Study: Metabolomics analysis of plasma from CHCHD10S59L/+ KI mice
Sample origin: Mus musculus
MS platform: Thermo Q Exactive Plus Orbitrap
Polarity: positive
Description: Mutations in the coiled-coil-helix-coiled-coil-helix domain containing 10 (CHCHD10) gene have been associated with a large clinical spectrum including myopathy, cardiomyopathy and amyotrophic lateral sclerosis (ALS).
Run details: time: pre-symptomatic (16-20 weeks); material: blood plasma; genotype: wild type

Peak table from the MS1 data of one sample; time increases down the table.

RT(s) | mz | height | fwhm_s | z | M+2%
70 | 452.396 | 1.1e6 | 2 | - | -
70 | 306.252 | 7.8e5 | 2 | - | -
70 | 694.579 | 6.5e5 | 2 | - | -
70 | 383.368 | 6.1e5 | 6 | - | -
70 | 207.123 | 5.8e5 | 3 | - | -
70 | 281.248 | 5.7e5 | 3 | - | -
70 | 233.227 | 5.5e5 | 2 | - | -
70 | 559.474 | 4.7e5 | 2 | - | -
70 | 392.289 | 4.1e5 | 3 | - | -
71 | 399.327 | 2.2e6 | 3 | 1 | -
71 | 364.205 | 1.6e6 | 3 | 1 | 40
71 | 464.448 | 7.7e5 | 2 | - | -
71 | 447.348 | 5.5e5 | 2 | - | -
71 | 695.583 | 5.3e5 | 2 | - | -
71 | 251.086 | 4.1e5 | 2 | - | -
71 | 466.221 | 4.1e5 | 1 | - | -
71 | 424.365 | 2.6e6 | 3 | - | -
71 | 235.170 | 1.9e6 | 5 | - | -
71 | 129.070 | 1.5e6 | 7 | - | -
71 | 326.234 | 1.4e6 | 3 | - | -
71 | 221.154 | 1.3e6 | 4 | - | -
71 | 446.373 | 1.3e6 | 6 | - | -
71 | 241.196 | 1.1e6 | 3 | - | -
71 | 538.520 | 9.1e5 | 2 | - | -
71 | 129.091 | 8.6e5 | 3 | - | -
71 | 169.102 | 7.1e5 | 4 | - | -
71 | 297.186 | 6.6e5 | 3 | - | -
71 | 349.275 | 6.6e5 | 3 | - | -
71 | 308.223 | 5.8e5 | 3 | - | -
71 | 305.212 | 5.5e5 | 2 | - | -
71 | 245.154 | 3.9e5 | 1 | - | -
71 | 485.016 | 3.9e5 | 2 | - | -
71 | 321.243 | 2.4e6 | 3 | 1 | -
71 | 385.348 | 2.0e6 | 4 | 1 | -
71 | 211.133 | 1.7e6 | 5 | - | -
71 | 516.334 | 1.6e6 | 4 | - | -
71 | 283.206 | 1.6e6 | 3 | - | -
71 | 249.222 | 9.9e5 | 3 | - | -
71 | 270.171 | 9.3e5 | 2 | - | -
71 | 320.195 | 9.3e5 | 4 | - | -
71 | 185.133 | 9.1e5 | 3 | - | -
71 | 203.144 | 9.0e5 | 3 | - | -
71 | 201.164 | 8.6e5 | 3 | - | -
71 | 450.432 | 8.3e5 | 3 | - | -
71 | 163.076 | 8.0e5 | 2 | - | -
71 | 69.070 | 7.9e5 | 3 | - | -
71 | 203.180 | 7.9e5 | 3 | - | -
71 | 427.359 | 7.7e5 | 2 | - | -
71 | 183.117 | 7.1e5 | 3 | - | -
71 | 543.345 | 6.4e5 | 3 | - | -
71 | 205.159 | 6.3e5 | 4 | - | -
71 | 281.191 | 6.3e5 | 3 | - | -
71 | 247.134 | 6.0e5 | 3 | - | -
71 | 485.576 | 5.5e5 | 2 | - | -
71 | 157.123 | 5.0e5 | 2 | - | -
71 | 323.259 | 4.4e5 | 2 | - | -
71 | 415.358 | 2.1e6 | 2 | 1 | -
71 | 307.227 | 2.0e6 | 3 | - | -
71 | 259.206 | 1.7e6 | 3 | - | -
71 | 217.159 | 1.7e6 | 3 | - | -
71 | 254.212 | 1.5e6 | 2 | - | -
71 | 103.055 | 1.5e6 | 4 | - | -
71 | 217.123 | 1.4e6 | 6 | - | -
71 | 116.053 | 1.4e6 | 4 | - | -
71 | 366.374 | 1.3e6 | 3 | - | -
71 | 205.123 | 1.3e6 | 7 | - | -
71 | 179.107 | 1.3e6 | 3 | - | -
71 | 251.201 | 1.3e6 | 3 | - | -
71 | 187.112 | 1.2e6 | 4 | - | -
71 | 256.228 | 1.2e6 | 2 | - | -
71 | 265.217 | 1.1e6 | 2 | - | -
71 | 187.097 | 9.5e5 | 3 | - | -
71 | 328.236 | 9.3e5 | 2 | - | -
71 | 479.466 | 9.0e5 | 2 | - | -
71 | 235.134 | 8.4e5 | 2 | - | -
71 | 336.190 | 7.5e5 | 4 | - | -
71 | 252.160 | 7.4e5 | 2 | - | -
71 | 350.234 | 7.4e5 | 1 | - | -
71 | 237.185 | 7.2e5 | 3 | - | -
71 | 197.118 | 6.3e5 | 3 | - | -
71 | 413.343 | 6.3e5 | 2 | - | -
71 | 396.422 | 4.8e5 | 2 | - | -
72 | 410.401 | 2.4e6 | 3 | 1 | -
72 | 483.276 | 2.4e6 | 5 | 1 | -
72 | 291.196 | 2.3e6 | 5 | - | -
72 | 518.313 | 2.1e6 | 4 | - | -
72 | 325.238 | 2.1e6 | 3 | - | -
72 | 392.244 | 1.6e6 | 2 | - | -
72 | 177.091 | 1.3e6 | 3 | - | -
72 | 499.270 | 1.3e6 | 4 | - | -
72 | 523.248 | 1.1e6 | 4 | - | -
72 | 171.117 | 1.0e6 | 3 | - | -
72 | 213.149 | 1.0e6 | 5 | - | -
72 | 242.176 | 1.0e6 | 3 | - | -
72 | 201.128 | 9.9e5 | 3 | - | -
72 | 321.316 | 9.5e5 | 2 | - | -
72 | 257.190 | 9.1e5 | 3 | - | -
72 | 199.112 | 7.7e5 | 3 | - | -
72 | 352.359 | 7.7e5 | 3 | - | -
72 | 516.297 | 7.4e5 | 3 | - | -
